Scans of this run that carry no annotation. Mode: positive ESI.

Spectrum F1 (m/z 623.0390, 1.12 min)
289.9449;36
331.9536;68
351.9606;64
393.9713;132
413.9788;85
415.9733;85
455.9873;129
457.9848;53
475.9944;171
477.9900;270
478.9899;36
540.0071;791
541.0094;119
558.0165;243
559.0218;42
623.0318;999

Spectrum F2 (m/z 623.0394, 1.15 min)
331.9548;48
351.9611;51
353.9561;36
373.9635;35
393.9720;128
413.9768;81
415.9732;88
455.9885;117
457.9832;44
475.9962;141
477.9893;250
540.0065;709
541.0068;71
558.0164;210
559.0181;34
623.0307;999

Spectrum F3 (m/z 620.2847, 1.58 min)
125.9925;21
269.9354;21
289.9441;47
291.9383;31
311.9441;29
331.9556;51
333.9497;22
351.9635;63
353.9597;36
371.9716;22
393.9711;139
395.9699;38
413.9774;89
415.9742;76
416.9645;22
455.9893;171
457.9835;52
475.9946;161
477.9901;356
478.9838;46
540.0057;999
541.0096;134
558.0173;254
559.0153;29

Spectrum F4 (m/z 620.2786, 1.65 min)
186.9677;27
269.9380;26
287.9495;27
289.9460;53
290.9270;27
309.9474;21
331.9556;85
349.9691;23
351.9622;58
352.9412;26
353.9544;41
371.9669;20
373.9659;33
391.9769;24
393.9709;178
411.9832;28
413.9780;110
415.9727;120
455.9869;162
457.9826;50
475.9956;153
477.9903;404
478.9869;57
540.0064;999
541.0112;113
558.0175;259
559.0212;24

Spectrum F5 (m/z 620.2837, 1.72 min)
125.9923;26
269.9377;37
274.9355;28
289.9423;55
291.9440;20
292.9259;24
311.9494;21
329.9559;30
331.9555;78
333.9534;20
351.9583;49
352.9409;28
353.9527;30
373.9637;22
393.9719;132
395.9665;29
413.9781;84
415.9732;124
416.9575;21
455.9876;167
457.9810;57
475.9937;178
476.9910;21
477.9894;357
478.9880;38
494.0020;25
540.0068;999
541.0121;136
542.0070;20
558.0181;322
559.0187;27
602.0197;23

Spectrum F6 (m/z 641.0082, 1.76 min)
300.4828;280
602.0179;999
603.0361;348

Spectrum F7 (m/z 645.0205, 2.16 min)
481.1942;38
643.2412;999
643.3755;28
645.0157;90

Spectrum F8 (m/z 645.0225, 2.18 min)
481.1856;41
583.2189;30
602.0296;34
643.0778;32
643.2399;999
645.0134;70

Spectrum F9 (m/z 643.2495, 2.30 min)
295.0748;10
300.0996;18
321.0991;37
330.1075;136
331.1079;27
422.0522;11
437.1418;10
523.1843;9
524.1929;17
582.0109;9
583.2085;13
584.2213;10
602.0212;61
625.2111;12
626.2405;15
643.2415;999

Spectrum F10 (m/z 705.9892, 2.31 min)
437.1401;50
525.9326;36
539.1654;999
540.1667;175
541.1714;38
643.2344;108
644.0125;806
645.0100;91
659.2092;41
705.9875;282

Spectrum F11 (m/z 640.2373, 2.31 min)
143.0724;67
185.0802;39
203.0919;51
221.0990;105
288.9221;41
321.1010;113
330.1089;999
331.1136;89
539.1636;46
548.4794;41
602.0274;128
622.0184;49
640.2286;74

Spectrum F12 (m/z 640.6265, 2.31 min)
185.0827;57
203.0894;59
300.1029;55
321.1015;104
330.1083;999
331.1074;76
332.1011;80
375.8910;38
523.1894;48
602.0143;120

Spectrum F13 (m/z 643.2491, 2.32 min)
97.0284;13
157.0228;12
240.0749;14
249.0817;18
300.0921;24
321.0939;15
330.1068;115
354.0808;12
496.8381;15
522.0059;16
523.1997;16
583.2119;19
602.0222;49
643.2422;999

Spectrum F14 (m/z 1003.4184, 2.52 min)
85.0292;86
97.0307;92
127.0401;49
143.0728;450
144.0721;67
145.0528;52
173.0825;36
185.0822;104
203.0932;319
204.0944;88
221.1034;999
222.1072;80
279.1472;78
381.0820;37
383.1554;215
441.1961;128
527.0654;34
535.7772;35
622.0288;37

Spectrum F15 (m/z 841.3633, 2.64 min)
97.0293;212
101.0619;50
117.0551;100
127.0402;59
143.0709;999
144.0726;95
163.0622;63
173.0807;61
180.0857;69
185.0841;235
203.0928;483
221.1018;297
222.1048;63
223.1086;50
243.1292;93
279.1452;59
383.1536;58
412.1478;63
433.1117;55
457.1962;64
622.0265;93

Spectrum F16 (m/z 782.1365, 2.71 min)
144.0817;999
145.0842;95
157.0854;26
161.1079;263
162.1100;29
622.0273;233
623.0308;31

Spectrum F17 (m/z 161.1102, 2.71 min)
72.9376;26
77.0397;51
89.0396;43
90.0478;103
91.0554;405
102.0462;34
103.0544;163
104.0514;44
105.0468;30
115.0549;920
116.0611;270
117.0604;547
118.0725;68
127.0548;120
128.0512;121
129.0484;29
130.0671;30
132.0802;36
142.0658;152
143.0741;999
144.0811;692
145.0865;61
146.0663;33
155.0612;101

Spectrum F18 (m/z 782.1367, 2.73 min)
143.0732;22
144.0816;999
145.0861;124
161.1081;327
162.1126;25
622.0281;196
623.0276;34

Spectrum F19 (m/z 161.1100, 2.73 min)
65.0398;36
72.9399;27
77.0396;132
89.0393;106
90.0475;131
91.0557;539
92.0570;22
95.0487;28
101.0393;65
102.0489;52
103.0537;46
105.0463;30
115.0554;876
116.0596;201
117.0599;646
118.0643;123
126.0455;56
127.0559;257
128.0527;178
129.0609;64
130.0648;27
142.0682;259
143.0740;999
144.0814;789
145.0654;90
145.0845;108
146.0623;39
147.0773;24
155.0611;240

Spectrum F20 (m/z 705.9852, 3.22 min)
246.1172;62
610.9136;52
622.0164;69
643.9531;76
644.0129;999
645.0107;136
702.2715;76
705.9829;386

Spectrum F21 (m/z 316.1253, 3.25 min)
95.0502;31
105.0697;32
107.0514;48
116.0587;23
125.0062;69
131.0501;26
133.0651;44
134.0733;31
135.0277;123
136.0347;23
137.0408;22
139.0219;733
139.0590;29
140.0267;48
147.0463;45
149.0452;36
150.0159;24
152.0315;68
162.0690;236
163.0218;155
163.0734;51
164.0263;26
164.0458;24
165.0369;66
167.0169;32
167.0542;586
168.0594;41
169.0474;39
170.0613;23
180.0755;26
195.0486;999
196.0538;114
197.0256;33
197.0520;46
212.0546;84
227.0736;113

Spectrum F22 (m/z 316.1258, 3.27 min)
70.0669;107
82.0673;59
93.0719;72
105.0341;61
105.0686;59
107.0497;110
108.0510;71
119.0502;87
120.0855;58
125.0075;70
125.0619;76
129.1019;77
134.0723;91
135.0273;195
139.0225;999
140.0256;118
141.0137;67
147.0836;54
149.0441;107
152.0312;73
161.0659;75
162.0675;202
163.0167;59
165.0299;109
166.0393;65
167.0526;795
168.0567;54
195.0486;942
196.0542;52
199.0468;70
212.0507;195
227.0751;91
258.1180;56

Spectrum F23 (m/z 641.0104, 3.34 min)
148.0668;317
450.1994;230
472.2389;935
584.8049;219
602.0268;999
619.2199;215
641.0109;313

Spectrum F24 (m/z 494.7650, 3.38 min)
112.1115;671
130.0890;288
136.0739;313
169.1327;333
173.1288;889
187.1484;348
201.1199;413
215.1446;353
229.2117;467
288.9290;373
302.1717;447
331.1035;378
344.1777;343
344.6811;437
355.1625;303
402.1904;477
408.1559;293
425.1741;383
426.1756;308
450.2330;417
464.2566;999

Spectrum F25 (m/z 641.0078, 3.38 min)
251.1092;169
443.0469;172
472.2391;204
602.0269;999
619.7623;184
641.0012;629

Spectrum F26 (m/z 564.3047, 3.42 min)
228.1330;864
229.1560;999
417.4461;864
483.2741;945

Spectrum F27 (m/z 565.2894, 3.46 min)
136.0747;25
165.0588;19
350.9952;18
428.7101;18
509.2430;18
562.1621;21
565.2840;999

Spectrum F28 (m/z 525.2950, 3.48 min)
86.0983;51
185.1664;122
215.1381;56
240.1296;50
327.1725;43
348.1786;58
402.4270;38
416.2491;38
429.4230;53
440.8770;41
523.1555;39
525.2885;999

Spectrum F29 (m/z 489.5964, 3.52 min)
121.0665;53
129.0657;42
159.0914;76
159.1134;371
184.0698;41
185.1625;67
187.1082;498
188.0729;62
188.1069;39
189.0732;44
205.0992;535
241.0370;51
245.0955;75
245.1858;55
256.1355;39
260.1376;98
281.1505;48
288.1422;163
289.1576;48
296.8995;36
300.1990;43
306.1475;999
307.1461;77
316.1286;38
324.9748;37
425.1717;37
426.9202;43
429.2339;51
457.0532;37
474.2439;96
487.1245;41

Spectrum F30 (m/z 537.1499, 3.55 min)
86.1014;21
187.0076;40
205.0177;580
206.0203;40
223.0288;999
224.0326;132
225.0312;30
241.0406;946
242.0429;164
243.0480;53
259.0487;164
260.0533;22
353.0658;28
371.0797;452
372.0858;130
373.0876;32
379.1219;20
389.0905;290
390.0930;61
391.0900;26

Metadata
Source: Homo sapiens
Acquired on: maXis
Preparation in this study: Fecal extracts analysed by C18 reversed-phase UHPLC coupled to a high-resolution Q-Exactive mass spectrometer.
Study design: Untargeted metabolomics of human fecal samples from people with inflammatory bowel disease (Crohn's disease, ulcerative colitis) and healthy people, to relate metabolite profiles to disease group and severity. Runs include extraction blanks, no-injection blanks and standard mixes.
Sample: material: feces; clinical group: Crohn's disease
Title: IBD Severity Part 2 Human Samples
